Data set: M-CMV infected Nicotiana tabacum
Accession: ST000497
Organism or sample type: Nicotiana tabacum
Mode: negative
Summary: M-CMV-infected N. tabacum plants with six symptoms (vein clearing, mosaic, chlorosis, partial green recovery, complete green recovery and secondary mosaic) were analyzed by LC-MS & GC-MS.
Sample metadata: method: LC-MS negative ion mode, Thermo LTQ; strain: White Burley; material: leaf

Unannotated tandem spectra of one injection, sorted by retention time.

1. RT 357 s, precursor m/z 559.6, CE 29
427.3 [999]
428.4 [313]

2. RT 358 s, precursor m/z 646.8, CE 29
390.4 [999]
627.6 [968]
616.8 [765]
365.4 [613]
628.7 [468]
617.8 [365]
364.4 [340]
614.8 [307]
391.4 [261]
263.2 [211]
629.7 [200]
406.5 [185]
615.8 [182]
598.7 [155]
366.5 [126]
347.4 [126]
237.2 [64]
599.8 [61]

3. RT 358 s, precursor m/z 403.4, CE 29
387.4 [999]
313.3 [777]
388.3 [290]
314.3 [177]
331.3 [160]
149.0 [106]
332.3 [41]

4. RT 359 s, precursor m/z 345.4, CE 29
313.3 [999]
331.2 [260]
314.3 [223]
332.3 [73]

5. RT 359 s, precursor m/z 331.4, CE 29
313.3 [999]
314.3 [242]
331.3 [234]

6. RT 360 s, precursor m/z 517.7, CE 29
427.4 [999]
385.4 [646]
428.4 [287]
386.4 [188]
517.5 [70]
487.4 [45]
341.5 [37]
501.5 [26]
384.3 [20]

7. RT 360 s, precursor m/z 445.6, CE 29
313.4 [999]
415.4 [387]
331.2 [178]
314.3 [178]
427.4 [142]
416.4 [138]
191.0 [123]
295.2 [50]
428.4 [49]
332.4 [39]

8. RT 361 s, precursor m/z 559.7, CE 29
427.3 [999]
428.4 [338]

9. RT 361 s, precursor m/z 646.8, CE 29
390.4 [999]
627.7 [794]
616.8 [771]
365.5 [634]
628.7 [473]
364.5 [352]
617.9 [319]
614.8 [301]
616.0 [292]
391.4 [273]
263.2 [253]
406.4 [197]
629.7 [170]
598.7 [167]
366.5 [146]
347.5 [107]
237.2 [75]
599.8 [47]

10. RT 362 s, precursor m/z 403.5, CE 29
387.4 [999]
313.3 [774]
388.4 [306]
314.2 [175]
331.3 [153]
149.0 [106]
332.3 [36]
385.4 [21]

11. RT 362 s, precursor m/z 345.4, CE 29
313.3 [999]
331.3 [286]
314.3 [221]
332.3 [67]

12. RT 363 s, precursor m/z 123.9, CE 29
123.8 [999]
90.6 [362]
61.8 [285]
79.8 [215]
79.0 [48]
104.9 [27]
91.9 [26]

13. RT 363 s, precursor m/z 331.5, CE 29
313.3 [999]
314.2 [249]
331.2 [241]

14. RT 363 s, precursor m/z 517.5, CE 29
427.4 [999]
385.3 [677]
428.5 [322]
386.3 [225]
517.4 [53]
487.5 [46]
341.4 [43]
501.3 [21]

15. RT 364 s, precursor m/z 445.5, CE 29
313.3 [999]
415.3 [402]
314.2 [204]
331.3 [190]
427.5 [143]
416.3 [134]
191.0 [120]
295.3 [56]
428.4 [54]
332.3 [42]

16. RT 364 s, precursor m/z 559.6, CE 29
427.5 [999]
428.5 [319]

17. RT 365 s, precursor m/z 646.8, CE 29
390.5 [999]
627.6 [805]
616.8 [797]
365.5 [611]
628.6 [446]
364.4 [383]
617.8 [348]
614.8 [300]
391.5 [283]
615.8 [224]
406.4 [221]
263.1 [206]
629.7 [176]
366.5 [156]
598.8 [124]
347.5 [107]
237.3 [70]
407.4 [63]

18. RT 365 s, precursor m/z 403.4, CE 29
387.4 [999]
313.3 [769]
388.4 [340]
314.3 [173]
331.3 [164]
148.9 [112]
332.3 [37]

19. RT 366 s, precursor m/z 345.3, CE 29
313.4 [999]
331.4 [253]
314.3 [204]
332.4 [63]

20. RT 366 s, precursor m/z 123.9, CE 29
123.8 [999]
90.8 [476]
61.7 [397]
79.7 [334]
91.7 [88]
104.9 [62]
103.9 [12]
81.0 [10]

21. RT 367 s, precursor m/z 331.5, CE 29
313.2 [999]
314.3 [236]
331.3 [233]

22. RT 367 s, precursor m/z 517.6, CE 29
427.4 [999]
385.4 [704]
428.5 [334]
386.4 [198]
517.5 [57]
487.4 [45]
341.5 [38]
488.6 [21]

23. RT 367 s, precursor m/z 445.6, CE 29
313.2 [999]
415.3 [404]
314.3 [229]
331.3 [191]
416.4 [147]
427.4 [146]
191.1 [122]
177.0 [63]
295.3 [59]
428.5 [52]
332.3 [40]
161.9 [27]

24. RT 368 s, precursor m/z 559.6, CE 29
427.4 [999]
428.4 [363]

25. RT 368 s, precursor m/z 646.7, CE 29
390.4 [999]
627.7 [866]
616.8 [773]
365.5 [555]
628.7 [491]
364.6 [458]
614.7 [372]
617.8 [358]
391.4 [312]
615.9 [299]
263.3 [258]
406.4 [202]
629.7 [193]
598.8 [137]
347.4 [122]
366.5 [110]
237.2 [83]
392.4 [60]

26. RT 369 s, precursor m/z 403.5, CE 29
387.3 [999]
313.4 [803]
388.3 [294]
314.4 [145]
331.3 [141]
148.8 [99]
332.4 [42]
385.3 [22]

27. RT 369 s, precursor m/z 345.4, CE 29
313.2 [999]
331.3 [277]
314.3 [248]
332.3 [74]

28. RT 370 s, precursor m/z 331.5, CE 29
313.3 [999]
331.3 [245]
314.3 [227]

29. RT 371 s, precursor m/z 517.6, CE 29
427.5 [999]
385.4 [705]
428.4 [336]
386.4 [194]
517.5 [83]
487.3 [52]
341.4 [34]
501.5 [24]

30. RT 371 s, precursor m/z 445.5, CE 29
313.3 [999]
415.4 [382]
314.4 [209]
331.3 [192]
427.5 [144]
416.5 [124]
191.0 [120]
177.1 [103]
428.5 [51]
295.3 [50]
332.4 [49]
162.0 [35]

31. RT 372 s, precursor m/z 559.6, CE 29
427.5 [999]
428.4 [338]
426.9 [74]

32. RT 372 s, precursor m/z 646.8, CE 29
616.8 [999]
390.4 [980]
627.6 [946]
365.5 [653]
628.7 [529]
364.5 [467]
391.4 [388]
617.8 [372]
614.8 [358]
615.9 [294]
263.2 [293]
406.4 [194]
629.8 [180]
366.5 [177]
598.8 [149]
347.5 [148]
614.2 [97]
237.2 [93]

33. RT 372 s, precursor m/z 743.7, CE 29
507.2 [999]
508.4 [202]
279.2 [74]
743.8 [34]
741.8 [31]
415.3 [29]
489.2 [22]

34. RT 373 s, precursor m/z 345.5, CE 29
313.3 [999]
331.4 [259]
314.2 [227]
332.4 [63]

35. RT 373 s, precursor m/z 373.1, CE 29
341.2 [999]
359.3 [332]
342.3 [185]
355.4 [134]
354.5 [60]
373.4 [54]
360.3 [49]
331.4 [48]

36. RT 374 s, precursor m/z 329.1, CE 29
311.1 [999]
312.2 [297]
255.2 [172]
329.3 [87]
285.3 [77]
297.1 [66]
185.0 [56]
294.2 [49]
298.3 [36]
313.1 [31]
282.6 [31]
211.1 [31]
229.3 [28]
284.1 [21]
300.2 [21]

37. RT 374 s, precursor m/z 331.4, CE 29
313.3 [999]
331.2 [237]
314.3 [218]

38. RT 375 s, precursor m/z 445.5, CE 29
313.4 [999]
415.4 [399]
314.4 [190]
331.3 [175]
427.5 [145]
416.3 [134]
191.0 [116]
295.3 [48]
428.5 [45]
332.4 [41]
192.0 [21]

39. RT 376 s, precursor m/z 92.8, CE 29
92.8 [999]
92.0 [159]

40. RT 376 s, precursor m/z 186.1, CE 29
166.8 [999]
167.9 [599]
146.9 [473]
165.9 [439]
147.9 [398]
123.9 [377]
91.7 [291]
124.8 [233]
115.9 [193]
90.8 [183]
145.9 [181]
92.7 [180]
141.0 [157]
148.9 [120]
122.1 [115]
155.1 [97]
89.7 [96]
116.8 [95]

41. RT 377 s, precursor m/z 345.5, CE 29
313.3 [999]
331.3 [300]
314.3 [221]
332.4 [80]

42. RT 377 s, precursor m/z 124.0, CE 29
123.8 [999]
61.8 [426]
79.6 [387]
78.9 [153]
90.7 [123]
104.4 [108]
96.8 [105]
105.0 [96]
94.9 [44]
92.8 [43]
105.9 [21]

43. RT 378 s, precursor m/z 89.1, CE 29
88.7 [999]
88.0 [214]

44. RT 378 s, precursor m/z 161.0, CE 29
116.9 [999]
130.8 [704]
132.8 [571]
112.9 [283]
96.8 [278]
88.7 [276]
100.7 [264]
161.1 [242]
72.8 [217]
98.9 [159]
114.9 [148]
58.7 [130]
142.9 [128]
84.8 [122]
82.8 [100]
115.9 [97]
70.7 [93]
129.9 [87]

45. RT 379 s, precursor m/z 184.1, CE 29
166.0 [999]
164.9 [643]
138.9 [231]
141.1 [217]
140.1 [212]
145.9 [210]
120.9 [197]
88.9 [197]
92.8 [183]
132.9 [171]
131.8 [165]
155.9 [164]
146.9 [152]
91.8 [145]
122.9 [144]
124.0 [144]
163.6 [142]
115.9 [133]

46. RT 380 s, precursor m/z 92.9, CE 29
92.8 [999]
72.9 [8]
71.9 [1]
75.9 [1]
62.0 [1]

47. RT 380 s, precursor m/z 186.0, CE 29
167.0 [999]
167.9 [561]
148.0 [476]
123.9 [387]
165.9 [338]
146.8 [331]
124.9 [243]
122.0 [222]
90.8 [221]
140.8 [215]
91.9 [212]
92.9 [173]
116.0 [167]
122.8 [161]
116.9 [133]
145.9 [124]
148.9 [117]
154.9 [87]

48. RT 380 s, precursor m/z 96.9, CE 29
96.7 [999]
52.6 [28]

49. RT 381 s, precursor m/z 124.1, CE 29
61.6 [999]
79.6 [801]
123.8 [547]
104.9 [247]
103.8 [47]
92.8 [45]
92.0 [44]
96.9 [38]
59.9 [24]
90.9 [24]
94.8 [21]
105.7 [20]

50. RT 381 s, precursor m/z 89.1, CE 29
88.7 [999]
87.9 [169]

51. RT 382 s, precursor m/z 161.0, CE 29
116.8 [999]
130.9 [998]
132.9 [617]
100.8 [354]
72.7 [345]
112.9 [295]
88.8 [284]
96.9 [264]
160.9 [242]
143.0 [242]
98.8 [150]
58.8 [148]
84.8 [143]
114.9 [126]
102.7 [125]
82.9 [99]
129.0 [73]
131.9 [61]

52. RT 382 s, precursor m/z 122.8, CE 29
122.9 [999]
77.8 [66]
103.9 [61]
90.8 [40]
104.9 [38]
79.8 [25]
59.8 [19]
93.1 [12]
109.1 [10]
61.0 [7]
93.9 [6]
108.1 [5]

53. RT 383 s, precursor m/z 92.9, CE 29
92.8 [999]
73.8 [11]
72.9 [4]

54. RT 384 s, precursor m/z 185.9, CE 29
166.9 [999]
165.9 [570]
168.0 [563]
148.0 [499]
123.8 [469]
146.9 [458]
124.8 [305]
140.8 [263]
91.9 [257]
92.9 [250]
122.8 [243]
90.9 [215]
115.9 [206]
121.8 [175]
148.9 [162]
134.9 [149]
116.9 [139]
155.0 [137]

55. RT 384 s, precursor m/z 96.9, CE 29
96.6 [999]
52.7 [23]

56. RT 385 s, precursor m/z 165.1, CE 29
137.0 [999]
148.9 [574]
120.9 [515]
132.9 [445]
92.8 [399]
101.8 [370]
100.9 [315]
134.0 [290]
164.9 [281]
146.8 [270]
136.0 [259]
74.7 [223]
102.8 [169]
99.9 [169]
73.8 [150]
59.7 [114]
86.8 [113]
120.2 [109]

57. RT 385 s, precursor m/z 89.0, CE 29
88.7 [999]
87.8 [108]

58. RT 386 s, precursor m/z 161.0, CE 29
116.7 [999]
131.0 [886]
132.8 [634]
100.9 [426]
96.8 [293]
72.8 [285]
88.8 [268]
112.9 [268]
161.0 [259]
142.9 [203]
114.9 [182]
82.7 [154]
129.9 [135]
84.7 [131]
58.7 [116]
118.0 [62]
102.8 [43]
129.0 [43]

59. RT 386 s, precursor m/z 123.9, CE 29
61.8 [999]
79.8 [521]
79.2 [342]
123.8 [321]
104.9 [226]
103.8 [95]
91.8 [52]
105.9 [50]
92.8 [47]
59.8 [32]
90.6 [27]

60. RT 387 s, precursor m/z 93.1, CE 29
73.7 [999]
